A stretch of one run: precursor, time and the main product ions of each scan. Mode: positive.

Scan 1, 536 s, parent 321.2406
MZ;rel. int.
83.0881;2868
85.0996;1691
95.0843;2059
107.0816;2353
109.0989;1617
124.1187;1838
149.0133;2353
149.1345;1544
151.0934;1323
152.1149;1911
181.1600;2279
191.1096;1396
193.0022;1396
195.0017;1396
196.1020;2059
202.0493;1911
207.1604;2132
207.1817;3381
221.1783;1177
223.1548;1985
229.0971;1985
231.1663;1177
236.1678;1985
236.9887;1396
241.2007;1396
277.2521;2132
281.1394;1911
287.1057;1544
290.0229;1544
301.2529;1323
305.2467;7280
306.2507;1323
310.1833;1617
315.9659;1250
319.2491;2427
321.2419;9999

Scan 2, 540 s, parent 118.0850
MZ;rel. int.
104.9375;646
106.0079;831
108.0152;738
118.0845;9999

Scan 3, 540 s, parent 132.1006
MZ;rel. int.
80.0034;1203
86.0933;7841
87.0004;833
105.9495;1019
112.0124;401
121.9633;9013
123.9648;1482
132.1003;9999

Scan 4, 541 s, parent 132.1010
MZ;rel. int.
74.9344;535
86.0952;5141
87.0942;494
111.0241;1131
113.9581;411
115.9620;432
121.9651;9999
123.9364;350
132.0999;4423

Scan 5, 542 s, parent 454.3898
MZ;rel. int.
85.0261;1435
85.0628;143
111.1143;163
118.0637;122
119.0848;208
121.0933;118
133.0985;126
135.1174;204
142.0252;134
144.0971;192
165.0876;118
185.0132;126
202.0679;130
207.1746;249
236.1401;130
241.1835;143
246.1438;134
271.2539;143
275.1872;155
279.1289;216
280.8028;143
313.0702;122
313.2778;175
335.2369;216
368.6899;151
401.1896;130
409.1993;240
413.3016;265
415.3343;159
417.3069;151
422.0728;200
436.3141;147
436.3453;130
451.3061;240
452.3246;424
454.3901;9999

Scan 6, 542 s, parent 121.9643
MZ;rel. int.
82.9290;187
98.0184;250
107.0571;437
113.9628;328
119.0817;406
121.9647;9999

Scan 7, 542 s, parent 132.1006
MZ;rel. int.
86.0940;9604
88.0101;595
90.9031;815
100.9391;529
121.9650;6323
123.9650;1629
132.1005;9999

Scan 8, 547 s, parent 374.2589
MZ;rel. int.
81.0673;458
83.0821;208
95.0838;156
109.0999;208
112.0258;190
121.0992;253
123.0440;130
123.1161;149
131.0005;1091
133.1022;227
139.1081;175
149.0113;1065
161.1281;134
163.1432;246
165.1613;242
167.0202;603
189.0403;160
197.1211;603
203.1780;190
206.1298;406
217.1104;149
221.0872;190
223.0541;223
231.2761;134
243.1446;1377
245.2243;644
263.2367;1012
264.2373;220
319.1930;283
337.2068;2981
337.2781;465
338.2140;276
338.2832;168
355.2177;160
355.2864;141
374.2585;9999

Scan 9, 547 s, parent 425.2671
MZ;rel. int.
75.0386;203
83.0335;129
85.0271;144
97.0987;149
119.0842;168
137.0835;129
160.0634;238
163.1109;164
175.1314;144
176.1499;129
190.0346;238
199.0995;183
209.1366;134
211.1874;144
214.1785;168
228.0047;188
245.1816;208
248.1397;381
289.1256;154
291.2021;183
320.2648;213
333.1542;149
340.3268;218
351.3211;164
374.2660;183
375.2467;178
384.1172;159
395.2993;173
405.3338;183
406.3415;203
406.7686;188
407.3730;263
423.1636;149
423.2565;228
423.3047;1254
425.2672;9999

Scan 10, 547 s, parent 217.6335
MZ;rel. int.
79.0510;1044
81.0683;3247
92.0555;666
93.0699;1826
95.0773;522
99.0813;580
100.9897;1826
109.0668;551
110.1015;1594
119.0016;928
119.0816;1362
121.0984;1507
122.1055;1044
123.1187;1246
131.0005;7304
133.1011;1130
137.1298;1421
141.0133;754
148.0808;638
149.0119;9999
150.0151;551
151.1096;638
153.1308;754
161.9769;666
167.0244;4348
171.0130;696
175.1039;638
175.1460;522
179.1794;1218
182.9999;812
184.0654;782
195.9898;724
197.1204;6840
198.1236;638
206.1138;3100
215.1258;812

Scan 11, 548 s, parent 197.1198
MZ;rel. int.
79.0520;951
81.0681;2885
82.0655;853
83.0814;1573
95.0836;1476
97.0738;754
97.1007;1016
98.9754;721
100.9859;787
105.0659;623
106.1199;1377
107.0842;1509
109.1032;820
112.9895;1540
119.0826;623
123.1133;2458
124.1218;1935
130.9974;4328
133.0991;2328
137.1396;1180
138.1281;787
147.1116;459
149.0118;9999
151.1511;853
161.1331;1540
167.0212;7016
181.1173;426
187.1109;1049
190.0445;623
197.1185;5869

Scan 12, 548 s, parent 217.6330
MZ;rel. int.
79.0505;540
81.0640;901
86.9747;931
91.0497;871
95.0808;721
97.0993;630
112.9882;601
115.9690;1141
118.0862;991
119.0010;691
123.1180;1442
131.0000;7807
137.1306;1711
145.0994;751
149.0122;7685
149.1248;420
152.9645;571
158.0807;841
163.1490;1351
164.9858;1231
167.0246;4414
168.0238;1231
177.1637;871
197.1185;6093
201.0362;871
206.1243;9999
207.1240;991
215.1314;1771

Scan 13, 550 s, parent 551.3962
MZ;rel. int.
93.0693;441
95.0835;767
117.0267;399
121.0992;399
129.9662;410
131.0000;778
135.1154;410
159.0996;483
161.1312;441
163.1143;536
177.1257;683
184.0734;1019
197.1183;1471
206.1292;819
227.1784;504
243.1483;893
263.2365;452
287.7019;483
319.1906;987
337.2065;2479
338.2084;578
339.2119;441
341.3061;630
355.2213;830
374.2594;9999
374.7617;3225
375.2599;851
376.2544;515
515.4270;515
517.3907;683
526.9961;620
548.3608;620
548.4236;588
549.3827;1733
549.4323;462
551.4005;1701

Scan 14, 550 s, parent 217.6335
MZ;rel. int.
81.0661;641
86.9497;732
93.0682;618
95.0541;824
95.0831;2472
97.0600;801
98.9729;526
100.9736;641
109.0986;2014
112.9871;1099
119.0833;1876
121.1013;1258
123.1180;1075
127.1095;595
131.0003;9564
133.0824;732
146.9726;846
149.0098;8100
150.0127;892
151.1491;549
156.0963;1030
158.9425;572
167.0202;2746
168.0225;663
170.1527;663
175.1496;549
185.0380;595
188.1082;549
196.0422;549
196.0982;892
197.1205;9999
206.1232;9359
208.8402;526
209.9929;549
210.0719;778
216.0939;801

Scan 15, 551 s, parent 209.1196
MZ;rel. int.
81.0677;879
83.0851;795
91.0432;837
93.0671;1506
95.0834;1715
107.0863;1339
112.9867;920
116.9509;502
125.9739;837
130.9848;2092
131.1143;1380
137.0624;920
137.0931;1380
143.9953;753
149.0135;2802
149.0570;1130
150.0660;2175
151.0768;711
157.0989;1130
167.0210;1088
168.0688;586
172.9778;2008
181.1076;1422
185.1335;3095
187.9643;1171
189.1653;669
199.0661;879
199.1155;1088
209.1234;9999

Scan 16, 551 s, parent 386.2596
MZ;rel. int.
81.0687;3115
95.0661;1311
95.0829;1844
120.0650;1639
123.1153;1968
125.0963;2622
130.9995;3484
133.1016;2541
137.1281;1311
149.0099;6518
149.1293;1476
160.0068;1311
180.1088;1476
182.1124;1394
194.2081;1598
197.0944;1352
213.1308;1352
217.1924;1352
218.1345;1598
219.1736;2336
246.2270;1598
263.2375;5039
264.2485;2746
265.1495;1598
265.2426;1271
277.9476;1394
307.2690;1968
321.2797;1763
337.2048;1844
343.1736;2868
345.1531;2418
361.2050;2418
368.2658;1271
369.3181;1434
384.3359;1394
386.2564;9999

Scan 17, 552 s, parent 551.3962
MZ;rel. int.
131.0000;1341
149.0105;771
197.1175;750
206.1245;936
243.1442;860
263.2435;500
319.1917;860
337.2062;3918
337.2752;384
338.2085;716
374.2582;9999
374.7606;5546
375.2623;726
375.7592;332
376.2508;467
548.3630;354
549.3824;354
551.3995;1877

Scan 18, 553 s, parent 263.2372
MZ;rel. int.
81.0421;414
81.0665;2658
95.0831;1024
109.0989;545
121.0988;1177
133.1019;1590
135.1167;676
147.1176;1024
148.1205;523
149.0121;719
161.1218;566
163.1474;719
165.1598;523
166.1645;545
189.1673;436
193.1644;697
193.1933;501
207.1752;610
245.2236;2505
246.2351;762
263.2382;9999

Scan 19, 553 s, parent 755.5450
MZ;rel. int.
184.0710;599
245.2215;361
263.2314;334
337.2036;366
377.2672;4450
378.2673;674
386.2596;337
386.7635;340
398.2602;757
398.7609;477
401.2673;9999
402.2723;3025
575.4003;328

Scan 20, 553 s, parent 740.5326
MZ;rel. int.
123.1170;1308
209.1208;2120
245.2259;1399
263.2367;5307
335.1661;5595
336.1694;2081
337.2117;1723
337.2753;1897
343.1601;1514
343.1906;1130
345.1556;1022
374.2567;3672
374.7606;2164
382.2409;2126
382.7439;3454
383.2433;5517
383.7461;1826
384.2479;1111
386.2585;9999
386.7594;4379
387.2614;2401
409.2036;3174
410.2070;1922
411.2100;1041
417.1994;2215
480.2856;1188
498.2873;1520
551.3936;1597
551.8999;1399
559.8813;2561
560.3800;3767
560.8846;1431
561.3798;1877
563.3984;5956
563.8995;6323
564.4064;1846

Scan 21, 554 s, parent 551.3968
MZ;rel. int.
131.0003;808
149.0113;449
184.0743;827
197.1171;415
206.1245;956
243.1451;468
263.2381;349
319.1955;711
337.2067;2489
338.2096;553
374.2592;9999
374.7606;4289
375.2629;1041
548.3664;327
549.3776;335
551.3961;1676

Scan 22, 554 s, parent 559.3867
MZ;rel. int.
81.0678;559
95.0842;943
149.1334;625
164.1508;548
179.1803;855
209.1175;559
218.1235;614
234.9621;559
235.1849;603
245.2269;2040
263.2358;5766
264.2398;976
333.1638;1217
334.1736;899
335.1651;3706
336.1715;1677
337.2735;1765
343.1619;1272
353.1787;603
355.2848;1184
374.2585;1086
382.2440;4594
382.7461;1305
383.2468;3781
383.7536;2544
384.2470;1228
386.2567;2895
407.2076;921
409.2009;7631
411.2024;1393
538.3485;636
539.3459;713
543.3697;1118
556.3687;1996
557.3819;9999
557.4625;680

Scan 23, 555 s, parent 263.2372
MZ;rel. int.
81.0679;1389
82.0698;859
95.0840;1237
109.0984;1767
113.0934;657
121.0356;808
123.1139;757
135.1136;555
145.9722;657
147.1170;429
149.0076;555
155.1429;833
159.1170;530
162.9856;859
163.1471;581
179.1257;505
179.9730;631
193.0384;657
209.1121;631
211.0818;1061
227.1639;606
242.2245;480
243.1414;1616
243.7321;328
245.1048;581
245.2272;2096
246.2267;783
247.2417;682
263.2373;9999

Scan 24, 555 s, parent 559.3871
MZ;rel. int.
79.0518;850
81.0676;815
95.0859;1164
109.1005;1083
242.0557;722
245.2273;3481
246.2340;1117
261.2227;792
263.2365;5995
265.2563;908
333.1727;2084
334.1558;780
334.1847;803
335.1676;7890
336.1705;1071
337.2750;2433
338.2807;710
351.1553;734
353.1798;920
381.7493;1094
382.2467;6098
382.7491;1036
383.2453;2445
383.7483;1850
384.2462;1117
407.2133;803
409.2029;6508
411.2061;1537
412.2140;873
417.2037;1293
539.3678;757
556.3669;1583
557.2892;943
557.3314;1129
557.3808;9999
559.3912;6088

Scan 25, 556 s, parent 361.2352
MZ;rel. int.
95.0852;1359
97.1028;758
98.1021;395
108.0862;332
109.0987;490
111.1112;584
126.0202;395
181.1598;348
205.1213;332
234.0770;916
234.8918;458
248.1530;221
251.1940;363
263.1707;316
263.2396;300
269.3091;395
285.2581;300
288.1440;427
299.8220;253
303.2726;284
305.2069;332
312.2238;221
313.2756;269
340.7579;458
341.2522;284
341.3534;300
345.2823;237
357.3356;221
359.2025;363
359.2571;205
361.2371;9999

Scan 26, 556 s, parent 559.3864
MZ;rel. int.
81.0672;392
95.0835;664
109.0985;392
118.0836;440
121.1014;584
126.0235;376
179.0542;376
207.1825;384
213.1527;400
215.0427;464
245.2241;552
263.2354;2040
264.2442;408
279.2300;384
303.2340;400
334.1577;432
335.1662;3271
336.1740;856
337.2778;1096
353.1797;480
355.2826;408
381.7452;648
382.2481;1648
382.7483;824
383.2435;1568
383.7460;632
386.2553;464
409.2031;3191
410.2046;848
411.1977;456
538.3539;504
539.3546;496
540.3769;512
556.3693;776
557.3167;512
557.3813;9999

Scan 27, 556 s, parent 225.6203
MZ;rel. int.
81.0665;2110
81.0807;1233
93.0660;1071
109.0974;909
116.9554;714
118.9602;552
123.1011;974
133.1005;1623
136.9899;682
137.1346;746
137.9652;649
139.0717;876
140.9963;617
145.9485;584
147.1145;844
150.1344;1136
153.1319;779
156.9897;746
159.9410;779
161.1354;779
162.0056;1039
162.9848;1233
164.9842;9999
165.9830;876
166.9878;812
168.0401;682
171.0724;1299
175.1421;714
181.1138;812
181.1549;649
182.9801;682
184.9465;876
198.1496;682
204.1104;779
205.1053;5131
206.1037;1006

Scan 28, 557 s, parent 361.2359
MZ;rel. int.
91.0510;776
99.0833;646
100.9793;496
110.0696;754
128.0155;646
148.1227;431
151.0705;668
154.9569;560
177.0986;905
187.1217;410
194.1610;431
195.1151;560
213.1116;560
224.0088;539
230.0893;905
245.1357;582
245.1989;474
248.0492;496
250.2260;431
251.1971;474
268.2616;646
269.3056;560
279.2307;410
284.1873;539
287.1965;453
313.2838;517
335.1870;2112
336.1985;496
340.1952;496
341.2135;517
341.3195;453
342.3410;431
357.4139;496
359.1684;431
359.2185;1853
361.2360;9999

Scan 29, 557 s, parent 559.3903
MZ;rel. int.
123.1159;521
133.0990;787
135.1159;357
153.1296;378
155.0084;347
159.1147;368
161.1325;521
192.9932;511
207.1340;357
243.0683;460
245.2317;398
263.1936;388
263.2352;1164
279.2225;378
330.2628;357
333.1507;991
334.1652;929
335.1685;1583
336.1672;541
337.2737;1267
382.2486;1144
382.7526;674
383.2441;1093
409.2079;1440
410.2131;796
431.3223;470
447.2621;409
538.3566;480
539.3461;511
540.3693;460
556.3653;460
556.4460;511
557.2181;357
557.3817;9999
557.4570;449
559.3916;3891

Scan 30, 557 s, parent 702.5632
MZ;rel. int.
121.0999;421
166.0893;535
173.1017;399
183.1202;410
184.0737;9272
185.0806;524
229.1543;1219
259.0656;535
277.2156;399
279.2296;695
279.2546;433
281.1596;456
307.3106;626
339.1339;421
339.2253;558
341.1961;444
345.2381;672
347.2555;3769
348.2872;9999
349.2884;2357
350.3068;889
351.1584;387
359.2302;387
377.2640;6264
378.2721;1025
379.1561;376
382.2479;387
392.2886;444
406.1730;444
423.3362;376
528.3732;456
561.5380;456
683.4852;444
699.4930;809
699.5875;467
700.5024;1423

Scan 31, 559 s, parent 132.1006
MZ;rel. int.
86.0944;5527
90.9012;652
103.9556;266
105.0527;266
109.9390;306
111.0190;439
113.9596;559
114.0875;346
118.9036;333
121.9651;6352
132.1007;9999

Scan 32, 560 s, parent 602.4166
MZ;rel. int.
93.0663;826
98.9849;605
124.9983;645
133.1069;1028
148.0031;887
184.0744;4819
185.0846;665
211.1001;927
223.1622;585
230.9428;766
231.1710;1169
258.1091;605
289.1813;685
312.2479;605
318.2564;705
324.1928;746
336.2233;645
347.2566;968
366.2686;1008
381.1895;846
391.3164;605
430.2739;726
438.2737;605
455.3439;605
471.3670;907
478.9534;685
492.3166;645
569.4178;846
585.4838;1089
586.4060;605
598.2087;645
599.3076;605
599.3861;2459
599.4850;605
600.3882;806
602.4164;9999

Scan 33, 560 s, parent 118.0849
MZ;rel. int.
76.9291;800
94.0105;1067
118.0867;9999

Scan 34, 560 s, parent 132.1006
MZ;rel. int.
86.0940;6508
90.0541;477
90.8989;628
93.0189;779
97.0135;578
111.0194;578
113.9617;2236
121.8425;528
121.9639;9999
123.9634;1181
132.1003;8417

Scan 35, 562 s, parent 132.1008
MZ;rel. int.
86.0937;9999
97.0097;675
103.9535;491
109.0180;839
111.0164;981
113.9613;1022
119.9416;552
121.9641;5561
122.9670;757
123.9607;2719
127.9916;572
132.1000;8222

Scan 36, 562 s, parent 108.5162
MZ;rel. int.
77.9976;3733
86.0048;2800
87.0054;9999
87.0652;3999
96.0064;7734
98.9482;1733
99.0914;1866
106.0109;5600

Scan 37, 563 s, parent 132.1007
MZ;rel. int.
86.0934;8285
87.0959;759
88.0064;1039
90.9431;731
113.9638;562
121.9654;9745
123.0295;983
123.9622;3679
132.1003;9999

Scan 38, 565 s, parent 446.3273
MZ;rel. int.
81.0662;1576
107.0858;1203
123.0352;774
125.1229;831
127.0741;1089
136.0753;4440
155.0118;945
165.0549;2092
177.1275;831
182.0812;9999
183.0846;917
184.0169;1146
184.0835;888
193.1528;774
231.1481;802
240.2721;831
241.1507;774
248.1762;831
278.9888;802
292.0374;945
299.2049;859
304.2731;859
307.1733;974
310.1133;1060
311.1430;1089
327.3096;831
355.2776;917
379.2625;859
384.2830;774
403.3574;802
427.3600;802
428.3174;1232
431.2580;774
443.3318;917
444.2041;1318
446.3295;5903

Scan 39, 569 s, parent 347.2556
MZ;rel. int.
83.0825;336
85.1002;336
95.0842;325
97.0988;294
112.0278;913
130.9973;273
149.0125;483
153.0266;315
159.1202;231
163.1493;336
165.1596;210
167.0251;630
168.9645;367
199.1503;220
217.1447;241
218.1699;210
219.1490;252
233.0880;262
233.2282;273
241.1307;210
289.1713;178
301.9591;273
313.2047;671
313.2627;336
314.2874;210
323.1797;273
327.2526;252
327.7604;903
331.2171;798
332.2184;304
336.2536;346
336.7573;241
337.7184;220
341.1654;210
345.2437;178
347.2562;9999

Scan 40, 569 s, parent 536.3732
MZ;rel. int.
121.1029;386
124.8599;480
151.1068;470
155.0112;522
195.0028;334
198.1283;376
215.1875;355
223.0479;417
223.2400;470
314.0670;345
322.2563;345
326.2029;428
327.7196;365
329.7037;428
364.3603;1252
365.3595;355
367.3257;428
375.2785;480
375.3339;553
395.3038;376
395.3535;9999
396.3555;1315
406.3268;365
421.2888;553
475.3167;501
503.4122;647
517.3849;908
518.3643;1805
519.3586;574
521.3683;386
533.2673;699
533.3748;2474
534.3089;428
534.3921;1273
534.4581;407
536.3720;7704

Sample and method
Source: Mus musculus
Instrument: maXis
Study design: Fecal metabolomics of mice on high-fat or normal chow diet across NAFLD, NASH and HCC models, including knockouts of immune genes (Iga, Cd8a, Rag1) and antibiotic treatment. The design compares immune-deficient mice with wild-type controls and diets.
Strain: C57Bl/6
Material: feces
Extract: ethanol-water (9:1)
Time: 6 months
Genotype: Iga knockout
Treatment: high-fat diet
Health: NASH, obesity, no IgA
Antibiotics: none
Method: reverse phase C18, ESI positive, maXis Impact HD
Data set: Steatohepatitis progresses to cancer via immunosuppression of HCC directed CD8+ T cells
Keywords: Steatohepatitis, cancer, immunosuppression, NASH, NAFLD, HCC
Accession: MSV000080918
